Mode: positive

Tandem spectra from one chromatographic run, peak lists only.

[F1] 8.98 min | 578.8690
(107.0872 10); (238.1693 18); (280.1536 11); (320.2346 90); (339.2291 13);
(365.2663 18); (366.2562 17); (368.1899 17); (391.2770 100); (392.2828 22);
(401.2267 9); (463.2549 29); (464.3262 20); (476.7764 13); (481.2843 35);
(482.2514 13); (536.2452 19); (576.4052 13)

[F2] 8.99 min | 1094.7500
(86.0992 10); (186.1547 6); (199.1861 7); (201.1292 6); (227.1759 10);
(227.1875 8); (328.1966 20); (328.2574 8); (338.2395 7); (342.2075 6);
(356.2526 100); (357.2537 13); (441.2804 27); (442.2813 9); (469.3357 38);
(582.4233 40); (583.4321 9); (1094.7554 6)

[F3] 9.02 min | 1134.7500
(391.2790 1); (463.2629 3); (594.3694 1); (666.4116 1); (707.4293 1);
(743.5085 1); (746.5188 4); (747.5124 1); (779.5052 17); (780.4958 2);
(818.5112 20); (819.5117 6); (820.5174 1); (950.5875 1); (1062.6790 6);
(1063.7122 3); (1116.7479 1); (1134.7524 100)

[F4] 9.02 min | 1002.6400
(365.2634 2); (365.2917 1); (391.2740 2); (463.2648 1); (594.3633 3);
(665.3949 3); (666.4113 2); (693.4332 3); (694.4224 3); (700.4362 1);
(700.4817 2); (772.4878 2); (790.4667 2); (800.4982 2); (903.5469 5);
(904.5649 3); (930.6489 2); (1002.6340 100)

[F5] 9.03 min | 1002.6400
(481.2816 4); (552.3110 3); (580.3350 2); (594.3703 3); (629.4421 2);
(665.4020 3); (666.4069 2); (686.4462 2); (693.4290 6); (694.4240 2);
(701.4921 3); (772.4650 3); (773.4395 2); (776.4482 2); (904.5485 2);
(930.6429 4); (997.2170 2); (1002.6336 100)

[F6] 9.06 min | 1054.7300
(86.1012 8); (199.1873 11); (201.1297 8); (213.1658 3); (227.1829 20);
(240.2393 6); (328.1960 10); (342.2124 5); (342.2754 11); (352.2570 4);
(370.2691 100); (371.2735 14); (441.2829 17); (483.3555 49); (484.3573 9);
(596.4433 9); (685.4729 6); (686.4760 3)

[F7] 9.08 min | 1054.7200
(86.1003 7); (199.1872 12); (201.1281 6); (227.1821 18); (229.1268 5);
(240.2397 6); (245.1949 4); (328.1951 9); (342.2109 3); (342.2743 8);
(352.2548 4); (370.2690 100); (371.2734 14); (441.2826 18); (483.3549 50);
(484.3585 9); (596.4482 10); (685.4667 7)

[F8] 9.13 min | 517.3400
(86.0949 9); (102.0595 17); (176.0816 14); (182.0199 8); (211.1098 16);
(254.1438 13); (279.2156 7); (359.0081 9); (432.0139 10); (441.3257 16);
(443.3371 9); (459.8053 17); (473.3444 61); (474.3569 20); (475.8150 10);
(485.3047 12); (488.3322 7); (517.3416 100)

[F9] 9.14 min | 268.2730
(69.0717 2); (81.0750 2); (86.1001 90); (115.0563 2); (126.1043 2);
(136.0591 2); (140.1086 2); (140.1118 4); (140.1210 3); (142.1287 5);
(156.1460 6); (171.1216 2); (268.2724 100)

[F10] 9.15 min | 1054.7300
(86.1000 8); (199.1871 10); (201.1302 4); (227.1826 19); (229.1250 3);
(240.2392 6); (328.1970 10); (342.2105 4); (342.2735 7); (352.2542 4);
(370.2686 100); (371.2713 13); (441.2840 15); (465.3432 3); (483.3546 50);
(484.3590 10); (596.4416 13); (685.4679 8)

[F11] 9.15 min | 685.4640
(86.0994 74); (141.0993 8); (183.1146 10); (185.1684 20); (199.1856 100);
(200.1904 14); (201.1296 37); (227.1788 72); (228.1829 30); (229.1277 10);
(267.2474 18); (297.1738 9); (315.3049 12); (316.0802 21); (328.1956 73);
(395.2827 16); (441.2837 15); (508.3482 10)

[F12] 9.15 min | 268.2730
(69.0745 3); (84.0877 7); (86.1004 100); (87.1068 5); (95.0903 4);
(112.0812 4); (140.1521 3); (142.1265 3); (156.1445 9); (268.2726 93)

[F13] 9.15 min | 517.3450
(84.0486 15); (86.1013 28); (87.0994 15); (112.1122 9); (185.1732 11);
(192.0505 16); (199.1861 10); (200.2006 8); (254.1484 12); (282.9987 19);
(308.3003 9); (441.3246 22); (443.3518 10); (464.1756 19); (473.3481 63);
(475.3505 14); (487.3475 7); (517.3451 100)

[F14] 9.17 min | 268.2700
(69.0741 4); (84.0851 3); (86.1004 91); (87.1053 7); (156.1407 4);
(170.1539 3); (268.2723 100)

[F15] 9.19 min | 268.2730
(84.0832 4); (86.1005 76); (87.1040 8); (95.0836 2); (109.1017 2);
(112.0769 2); (140.1092 2); (142.1195 2); (147.0852 3); (156.1417 4);
(157.1370 4); (169.0967 2); (170.1572 2); (268.2721 100)

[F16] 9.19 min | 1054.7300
(86.1000 8); (199.1873 13); (201.1299 5); (227.1820 22); (229.1238 4);
(240.2416 8); (245.1964 3); (328.1964 12); (342.2114 5); (342.2734 10);
(370.2683 100); (371.2687 11); (395.2742 3); (441.2823 19); (483.3537 55);
(484.3589 10); (596.4377 10); (685.4687 9)

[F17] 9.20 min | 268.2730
(84.0823 2); (86.1000 100); (87.1020 5); (95.0887 2); (102.0923 3);
(109.1026 2); (112.0803 3); (140.1060 4); (142.1232 3); (156.1484 8);
(170.1615 3); (171.1194 2); (268.2708 99)

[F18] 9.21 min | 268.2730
(69.0718 3); (81.0709 3); (84.0865 4); (86.0992 94); (87.1005 2);
(95.0855 5); (115.0565 8); (127.1024 2); (128.1116 2); (142.1218 3);
(156.1449 3); (157.1472 2); (170.1678 2); (181.1075 3); (181.2312 4);
(196.1247 2); (249.1028 2); (268.2708 100)

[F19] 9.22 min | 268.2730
(79.0600 3); (81.0372 3); (81.0695 9); (86.0998 65); (87.1023 5);
(91.0622 5); (100.9695 3); (105.0725 9); (107.0913 3); (109.0519 4);
(140.1132 22); (142.1280 5); (145.1080 4); (166.0791 8); (170.1606 7);
(194.1938 3); (196.1239 4); (268.2718 100)

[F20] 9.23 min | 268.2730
(81.0750 5); (86.1009 97); (87.1022 5); (91.0644 3); (93.0736 4);
(110.0991 3); (117.0739 3); (119.0891 10); (138.9601 3); (141.1189 6);
(142.0926 3); (142.1247 3); (148.0968 4); (156.0949 8); (156.1430 7);
(156.9661 3); (187.1038 4); (268.2709 100)

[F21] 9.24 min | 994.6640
(86.1004 56); (199.1876 70); (201.1303 23); (227.1810 52); (229.1249 22);
(245.1943 30); (298.2201 18); (300.1634 100); (310.2430 18); (338.2412 96);
(356.2543 68); (367.2458 23); (385.2564 18); (413.2501 94); (451.3279 38);
(469.3402 49); (526.3401 27); (657.4382 29)

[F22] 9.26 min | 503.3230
(83.0896 14); (84.0492 29); (86.0999 100); (95.0883 12); (102.0597 22);
(103.0612 14); (154.1617 20); (170.1219 11); (198.1871 13); (199.1739 20);
(199.1886 30); (201.1307 30); (227.1767 27); (229.1182 24); (297.1938 14);
(389.2521 16); (442.3067 11); (503.3224 27)

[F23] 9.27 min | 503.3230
(84.0496 15); (86.1003 100); (87.1008 8); (102.0596 10); (130.0524 14);
(132.1059 9); (199.1856 25); (201.1280 27); (211.1168 7); (215.1544 7);
(219.1814 11); (227.1804 9); (229.1200 16); (282.2123 8); (310.2090 10);
(317.2806 9); (328.2107 10); (503.3305 29)

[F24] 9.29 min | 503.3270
(84.0487 39); (86.1007 100); (102.0592 15); (130.0528 11); (154.1661 15);
(181.1623 9); (183.1171 12); (199.1872 58); (201.1330 28); (213.1618 12);
(227.1842 16); (229.1239 16); (267.2498 10); (342.2074 11); (389.2543 19);
(441.3278 9); (459.3318 12); (503.3329 18)

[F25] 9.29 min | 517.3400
(86.1013 30); (105.0720 7); (132.0994 8); (163.1598 7); (178.0870 13);
(193.0300 10); (198.9881 14); (344.2895 8); (441.3304 15); (443.3359 27);
(444.3610 9); (473.3494 100); (474.3433 41); (474.3653 13); (475.8206 15);
(476.9497 10); (487.3257 18); (517.3413 69)

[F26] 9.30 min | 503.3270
(84.0472 66); (86.0999 100); (102.0603 16); (110.0610 6); (132.1090 7);
(152.1101 8); (154.1635 11); (183.1178 12); (185.1710 6); (199.1845 62);
(201.1286 37); (202.1311 13); (212.2085 13); (227.1860 19); (229.1263 7);
(325.1957 6); (342.2191 9); (503.3263 13)

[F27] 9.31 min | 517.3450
(86.1015 36); (91.0574 8); (105.0767 9); (119.0879 14); (121.1046 10);
(240.2401 23); (245.1384 9); (385.9333 8); (415.3394 9); (443.3435 27);
(444.3502 10); (451.3097 11); (472.0217 12); (473.3530 28); (474.3599 14);
(475.2045 13); (475.3601 12); (517.3398 100)

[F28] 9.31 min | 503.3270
(84.0485 29); (86.1005 100); (95.0905 9); (102.0601 16); (121.1071 8);
(130.0536 11); (154.1633 7); (181.1673 8); (183.1213 7); (195.1791 5);
(199.1850 46); (201.1296 28); (212.2079 7); (227.1828 15); (229.1234 6);
(328.1991 9); (342.2383 6); (503.3219 9)

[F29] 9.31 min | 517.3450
(84.0937 9); (86.1016 33); (122.0107 9); (169.0380 7); (198.9299 7);
(223.1544 15); (249.1513 9); (254.1646 7); (376.2711 20); (441.3255 23);
(443.3362 24); (473.3445 15); (473.3676 14); (474.4071 7); (476.8160 7);
(481.2516 13); (487.3236 10); (517.3443 100)

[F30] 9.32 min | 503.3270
(72.0842 8); (84.0489 36); (86.1006 100); (87.1042 7); (95.0869 7);
(102.0602 24); (121.1071 7); (130.0547 7); (154.1657 10); (183.1194 12);
(185.1723 8); (199.1866 39); (201.1298 33); (212.2114 6); (215.1082 11);
(227.1822 16); (229.1255 10); (324.2268 7)
